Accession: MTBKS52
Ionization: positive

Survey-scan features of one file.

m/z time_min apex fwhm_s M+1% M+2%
117.932 0.08 2.0e1 13 - -
157.996 0.08 1.4e1 4 - -
113.962 0.14 5.0e1 16 - -
143.957 0.14 1.8e1 5 - -
146.935 0.14 9.1e0 6 - -
159.956 0.14 8.1e0 7 - -
158.002 0.18 9.7e0 6 - -
126.956 0.18 9.1e0 4 - -
112.954 0.19 1.4e1 4 - -
118.941 0.19 1.3e1 8 - -
142.959 0.19 1.7e1 4 - -
143.954 0.23 2.0e1 11 - -
139.020 0.23 7.9e0 3 - -
186.956 0.26 2.6e1 3 - -
145.930 0.27 2.7e1 6 - -
112.950 0.28 1.1e1 5 - -
142.952 0.28 1.0e1 5 - -
241.874 0.30 9.9e0 5 - -
117.933 0.33 2.1e1 7 - -
145.933 0.34 2.7e1 6 - -
142.960 0.34 1.3e1 5 - -
195.905 0.36 9.1e0 3 - -
130.964 0.39 4.7e1 20 - -
139.966 0.39 1.8e1 7 - -
195.906 0.41 9.1e0 4 - -
113.961 0.41 5.3e1 19 - -
186.954 0.45 2.4e1 6 - -
157.996 0.46 8.1e0 5 - -
118.944 0.47 9.1e0 6 - -
128.949 0.48 3.4e1 7 - -
114.965 0.48 1.2e1 5 - -
143.957 0.49 2.1e1 14 - -
117.929 0.49 1.4e1 7 - -
156.960 0.49 8.1e0 3 - -
130.967 0.51 3.8e1 8 - -
135.944 0.51 9.1e0 4 - -
113.964 0.52 4.1e1 7 - -
118.942 0.53 8.1e0 5 - -
186.957 0.54 3.0e1 10 - -
128.952 0.57 3.8e1 5 - -
130.963 0.58 3.8e1 6 - -
142.960 0.59 1.2e1 5 - -
112.953 0.60 1.1e1 6 - -
195.903 0.61 8.1e0 5 - -
117.934 0.64 2.3e1 7 - -
298.939 0.69 2.0e1 4 - -
105.003 0.69 1.8e1 3 - -
383.921 0.70 5.9e1 4 - -
296.939 0.70 4.3e1 3 - -
754.845 0.70 2.7e1 2 - -
123.037 0.70 2.5e1 3 - -
497.901 0.70 2.4e1 3 - -
115.985 0.70 2.3e1 4 - -
584.887 0.70 2.0e1 4 - -
110.668 0.70 1.3e1 3 - -
101.023 0.70 9.3e0 3 - -
415.868 0.71 5.9e1 3 - -
526.887 0.71 5.1e1 3 - -
644.848 0.71 5.1e1 3 - -
100.023 0.71 4.4e1 4 - -
327.894 0.71 4.3e1 2 - -
558.836 0.71 2.2e1 4 - -
116.983 0.71 2.0e1 4 - -
202.967 0.72 6.2e1 4 - -
256.941 0.72 3.9e1 4 - -
244.867 0.72 3.7e1 4 - -
129.015 0.72 2.0e1 4 - -
153.033 0.72 2.0e1 4 - -
285.884 0.73 2.6e1 2 - -
149.950 0.73 2.5e1 4 - -
152.036 0.73 2.1e1 4 - -
678.692 0.77 6.4e1 3 - -
1157.452 0.77 5.1e1 3 - -
1370.350 0.78 6.2e1 3 - -
866.576 0.78 5.4e1 2 - -
1073.477 0.78 4.8e1 2 - -
1538.263 0.78 4.2e1 2 - -
1159.435 0.78 4.2e1 3 - -
1044.449 0.79 5.9e1 2 - -
963.520 0.79 4.4e1 2 - -
1328.380 0.79 3.8e1 3 - -
1176.398 0.80 5.3e1 2 - -
1199.415 0.80 4.1e1 4 - -
1072.478 0.80 3.7e1 4 - -
1278.387 0.80 3.5e1 5 - -
1102.487 0.80 3.3e1 4 - -
133.057 0.83 6.0e1 3 - -
118.084 0.87 4.2e1 3 - -
177.056 0.87 2.2e1 3 - -
476.721 0.87 9.1e0 4 - -
221.028 0.88 1.3e1 3 - -
249.034 0.90 3.2e1 5 - -
491.176 0.93 4.0e1 5 - -
106.047 0.93 2.0e1 5 - -
652.215 0.94 5.8e1 3 - -
696.219 0.94 5.2e1 4 - -
945.255 0.94 3.4e1 3 - -
1228.338 0.94 3.0e1 2 - -
157.010 0.94 1.8e1 4 - -
136.062 0.95 3.9e1 3 - -
115.038 0.95 3.5e1 3 - -
475.178 0.95 3.3e1 4 - -
133.059 0.95 2.8e1 3 - -
1749.509 0.96 5.8e1 3 - -
713.190 0.96 4.7e1 3 - -
514.114 0.96 4.6e1 3 - -
360.145 0.96 4.2e1 3 - -
784.182 0.96 3.5e1 4 - -
217.124 0.96 3.4e1 3 - -
697.201 0.96 2.7e1 3 - -
370.071 0.96 1.9e1 5 - -
489.185 0.96 6.1e1 4 - -
448.167 0.96 5.1e1 4 - -
264.023 0.96 3.5e1 4 - -
673.167 0.96 3.3e1 2 - -
776.101 0.97 5.2e1 3 - -
777.131 0.97 3.0e1 3 - -
799.117 0.97 2.9e1 4 - -
265.014 0.98 3.3e1 4 - -
455.007 0.98 3.2e1 5 - -
397.034 0.98 3.0e1 5 - -
1239.172 0.98 2.5e1 4 - -
1202.241 0.98 2.1e1 3 - -
531.057 0.99 3.3e1 6 - -
860.107 0.99 3.2e1 4 - -
774.103 0.99 1.2e1 3 - -
519.000 1.00 2.0e1 5 - -
494.001 1.01 2.7e1 10 - -
157.005 1.01 1.6e1 4 - -
995.051 1.01 1.2e1 4 - -
888.994 1.01 1.1e1 5 - -
305.130 1.03 1.2e1 6 - -
495.007 1.04 4.5e1 6 - -
113.960 1.05 1.5e1 6 - -
174.884 1.05 1.0e1 6 - -
205.949 1.06 2.0e1 6 - -
368.000 1.06 1.8e1 5 - -
307.011 1.06 1.2e1 6 - -
114.968 1.06 7.4e0 5 - -
189.036 1.07 1.6e1 5 - -
133.061 1.08 1.3e1 3 - -
277.017 1.09 5.1e1 3 - -
128.947 1.09 1.7e1 5 - -
247.041 1.10 3.0e1 7 - -
157.011 1.10 2.3e1 5 - -
277.963 1.11 5.4e1 4 - -
322.961 1.11 2.9e1 4 - -
138.053 1.11 2.0e1 5 - -
365.005 1.12 8.1e0 4 - -
396.031 1.14 3.0e1 11 - -
325.039 1.15 3.7e1 5 - -
516.996 1.15 1.4e1 4 - -
362.991 1.16 2.9e1 6 - -
189.034 1.17 1.4e1 6 - -
357.932 1.17 8.1e0 3 - -
128.951 1.18 2.3e1 5 - -
147.073 1.21 1.2e1 4 - -
383.075 1.24 2.3e1 7 - -
174.073 1.24 1.7e1 3 - -
117.934 1.24 8.1e0 4 - -
143.961 1.25 9.1e0 5 - -
275.988 1.26 3.9e1 9 - -
158.960 1.26 3.3e1 3 - -
365.105 1.27 2.7e1 4 - -
115.036 1.28 1.6e1 7 - -
189.032 1.29 1.7e1 4 - -
157.012 1.30 2.9e1 7 - -
146.088 1.31 4.6e1 3 - -
136.058 1.31 3.5e1 3 - -
115.040 1.31 1.7e1 6 - -
382.078 1.31 1.5e1 5 - -
143.036 1.31 8.1e0 5 - -
113.962 1.33 2.8e1 6 - -
124.037 1.33 2.4e1 3 - -
143.958 1.33 2.1e1 6 - -
141.012 1.34 1.1e1 5 - -
141.956 1.34 4.9e1 8 - -
128.950 1.34 3.0e1 18 - -
157.007 1.34 1.7e1 5 - -
130.968 1.35 2.6e1 11 - -
242.987 1.36 3.6e1 6 - -
114.965 1.37 1.4e1 5 - -
396.010 1.38 1.0e1 4 - -
277.024 1.40 3.0e1 4 - -
125.026 1.41 9.1e0 3 - -
104.052 1.42 3.0e1 3 - -
113.965 1.42 2.1e1 9 - -
152.055 1.42 1.0e1 4 - -
141.958 1.43 4.6e1 5 - -
104.107 1.43 1.3e1 5 - -
229.151 1.43 1.1e1 4 - -
175.024 1.43 1.0e1 6 - -
514.108 1.43 9.1e0 4 - -
492.160 1.43 8.1e0 3 - -
127.040 1.45 1.1e1 5 - -
212.948 1.46 1.8e1 2 - -
308.083 1.46 1.6e1 4 - -
203.051 1.46 8.6e0 7 - -
123.007 1.47 2.0e1 3 - -
143.957 1.47 1.2e1 4 - -
449.964 1.48 6.6e1 4 - -
125.022 1.48 5.2e1 4 - -
143.031 1.48 5.0e1 5 - -
113.021 1.48 5.0e1 4 - -
227.015 1.48 4.8e1 2 - -
588.040 1.48 1.5e1 4 - -
187.104 1.48 1.0e1 5 - -
453.961 1.48 7.4e0 3 - -
673.167 1.49 5.8e1 2 19 -
141.016 1.49 4.6e1 4 - -
440.975 1.49 4.2e1 3 - -
147.025 1.49 3.0e1 5 - -
643.163 1.49 2.4e1 5 - -
148.060 1.49 1.6e1 4 - -
116.069 1.49 8.1e0 5 - -
337.592 1.50 5.9e1 3 - -
111.006 1.50 5.2e1 3 - -
157.008 1.50 4.8e1 3 - -
287.971 1.50 2.8e1 5 - -
144.063 1.50 2.3e1 3 - -
381.077 1.50 2.2e1 5 - -
452.980 1.50 1.9e1 4 - -
442.970 1.50 1.8e1 2 - -
293.568 1.50 1.7e1 2 - -
363.018 1.50 8.0e0 3 - -
215.016 1.51 3.6e1 3 - -
130.044 1.51 3.1e1 4 - -
201.949 1.51 2.6e1 4 - -
106.045 1.51 9.5e0 2 - -
175.019 1.51 2.2e1 5 - -
291.949 1.51 1.8e1 5 - -
261.047 1.51 1.4e1 3 - -
229.155 1.53 4.9e1 5 - -
188.088 1.53 1.9e1 5 - -
114.968 1.54 1.2e1 4 - -
115.038 1.54 9.1e0 5 - -
365.082 1.55 8.5e0 5 - -
256.124 1.56 3.0e1 7 - -
163.093 1.57 1.1e1 5 - -
117.926 1.58 1.0e1 4 - -
332.137 1.58 1.0e1 3 - -
189.029 1.58 8.1e0 4 - -
158.961 1.59 5.0e1 12 - -
170.078 1.59 2.2e1 7 - -
141.956 1.60 6.0e1 24 - -
256.130 1.60 2.5e1 7 - -
201.953 1.61 1.0e1 3 - -
130.047 1.62 4.6e1 5 - -
114.972 1.63 1.3e1 9 - -
166.057 1.66 3.7e1 4 - -
143.955 1.67 1.4e1 4 - -
121.065 1.69 2.0e1 7 - -
147.044 1.69 1.1e1 4 - -
112.955 1.69 9.1e0 8 - -
323.083 1.70 1.9e1 5 - -
182.078 1.71 1.6e1 5 - -
275.984 1.71 1.1e1 7 - -
158.958 1.72 5.4e1 7 - -
121.061 1.73 1.7e1 4 - -
538.106 1.73 1.1e1 3 - -
117.935 1.75 1.5e1 4 - -
190.067 1.79 1.1e1 5 - -
514.124 1.80 3.8e1 6 - -
143.953 1.80 1.9e1 3 - -
348.065 1.80 1.3e1 4 - -
643.158 1.81 6.5e1 6 - -
514.114 1.81 6.1e1 5 - -
323.075 1.81 3.4e1 8 - -
313.569 1.81 1.1e1 3 - -
130.047 1.82 4.8e1 8 - -
330.056 1.82 2.2e1 4 - -
128.950 1.83 3.4e1 19 - -
148.061 1.83 1.3e1 6 - -
314.068 1.83 8.2e0 3 - -
113.035 1.84 5.7e1 3 - -
147.041 1.88 5.9e1 3 - -
298.561 1.88 5.3e1 5 - -
269.562 1.88 2.3e1 3 - -
299.559 1.88 8.9e0 3 - -
189.954 1.89 4.8e1 5 - -
269.160 1.89 2.2e1 3 - -
199.938 1.89 1.8e1 5 - -
159.024 1.89 1.4e1 8 - -
289.965 1.89 6.3e1 3 - -
241.149 1.89 4.1e1 7 - -
152.056 1.89 2.2e1 4 - -
387.947 1.89 1.0e1 3 - -
242.149 1.91 7.8e0 3 - -
322.082 1.92 2.0e1 3 - -
115.962 1.92 1.0e1 5 - -
169.012 1.93 2.6e1 4 - -
130.967 1.95 3.9e1 4 - -
186.949 1.95 1.5e1 8 - -
158.000 1.95 1.2e1 4 - -
121.063 1.98 1.6e1 3 - -
143.954 1.98 1.1e1 4 - -
114.970 1.99 1.6e1 4 - -
241.151 2.00 3.8e1 7 - -
156.963 2.01 1.0e1 4 - -
111.019 2.02 1.1e1 6 - -
322.079 2.04 1.1e1 5 - -
116.070 2.06 1.4e1 7 - -
116.060 2.06 1.5e1 5 - -
474.204 2.06 1.3e1 3 - -
141.957 2.08 5.1e1 32 - -
114.968 2.08 1.4e1 6 - -
130.046 2.08 8.1e0 3 - -
128.950 2.11 3.5e1 15 - -
307.075 2.11 2.2e1 9 - -
112.952 2.16 1.0e1 6 - -
123.038 2.16 7.7e0 4 - -
112.963 2.18 9.1e0 3 - -
145.044 2.18 8.8e0 6 - -
568.133 2.20 2.3e1 4 - -
128.951 2.22 4.6e1 7 - -
114.967 2.24 1.7e1 6 - -
115.962 2.25 9.1e0 10 - -
130.962 2.26 3.6e1 4 - -
160.076 2.27 3.7e1 2 - -
209.040 2.29 1.0e1 4 - -
130.969 2.30 3.9e1 6 - -
143.956 2.31 8.7e0 8 - -
145.923 2.33 1.2e1 7 - -
114.971 2.34 1.4e1 8 - -
186.953 2.35 2.9e1 15 - -
307.071 2.36 1.3e1 6 - -
115.962 2.40 1.3e1 3 - -
215.140 2.40 9.4e0 6 - -
130.964 2.42 4.5e1 19 - -
141.958 2.43 3.7e1 13 - -
114.971 2.44 1.4e1 7 - -
186.958 2.44 2.2e1 4 - -
307.082 2.44 9.1e0 5 - -
112.954 2.45 8.1e0 4 - -
143.962 2.50 9.1e0 7 - -
219.957 2.52 1.8e1 2 - -
169.978 2.53 1.1e1 4 - -
112.951 2.53 8.1e0 5 - -
322.216 2.55 9.1e0 4 - -
103.050 2.56 1.5e1 3 - -
188.031 2.57 1.3e1 2 - -
111.019 2.58 1.7e1 8 - -
137.056 2.59 2.9e1 4 - -
130.966 2.60 3.5e1 4 - -
100.508 2.60 8.1e0 5 - -
348.177 2.60 1.2e1 5 - -
434.157 2.61 3.4e1 6 - -
115.962 2.65 1.0e1 6 - -
111.984 2.66 1.1e1 3 - -
261.038 2.66 2.2e1 3 - -
371.003 2.66 2.0e1 3 - -
165.053 2.67 1.7e1 4 - -
114.967 2.67 1.3e1 3 - -
281.144 2.68 6.3e1 4 - -
115.967 2.71 9.8e0 5 - -
404.142 2.71 6.6e1 4 - -
130.964 2.71 5.0e1 96 - -
141.955 2.71 4.1e1 8 - -
219.134 2.73 6.5e1 3 - -
111.016 2.74 2.1e1 8 - -
114.972 2.74 1.5e1 4 - -
201.126 2.74 1.3e1 3 - -
128.949 2.76 4.4e1 6 - -
130.001 2.77 8.6e0 3 - -
422.142 2.79 1.4e1 4 - -
516.213 2.79 7.4e0 3 - -
115.964 2.81 1.1e1 6 - -
112.013 2.81 8.1e0 7 - -
139.021 2.82 9.1e0 4 - -
117.935 2.82 8.1e0 4 - -
259.039 2.86 5.8e1 4 - -
157.999 2.87 1.1e1 4 - -
186.955 2.88 2.5e1 6 - -
157.077 2.91 1.7e1 3 - -
342.209 2.93 3.0e1 4 - -
135.101 2.94 2.1e1 6 - -
128.948 2.98 4.2e1 10 - -
115.968 2.99 9.8e0 6 - -
145.919 3.00 1.2e1 7 - -
141.957 3.03 3.4e1 7 - -
298.094 3.04 3.3e1 4 - -
128.951 3.04 5.0e1 13 - -
186.957 3.04 2.9e1 4 - -
111.019 3.04 2.2e1 9 - -
145.923 3.06 1.3e1 3 - -
158.002 3.07 1.4e1 8 - -
186.955 3.10 3.4e1 16 - -
112.955 3.11 1.6e1 11 - -
111.019 3.14 2.2e1 2 - -
110.016 3.14 1.4e1 5 - -
111.015 3.18 1.4e1 5 - -
112.959 3.19 8.9e0 3 - -
192.064 3.20 1.8e1 2 - -
115.963 3.20 1.2e1 3 - -
132.074 3.20 7.3e0 3 - -
206.099 3.21 2.9e1 5 - -
146.058 3.21 2.2e1 3 - -
159.094 3.21 1.2e1 3 - -
171.987 3.21 9.1e0 4 - -
411.079 3.23 3.3e1 2 - -
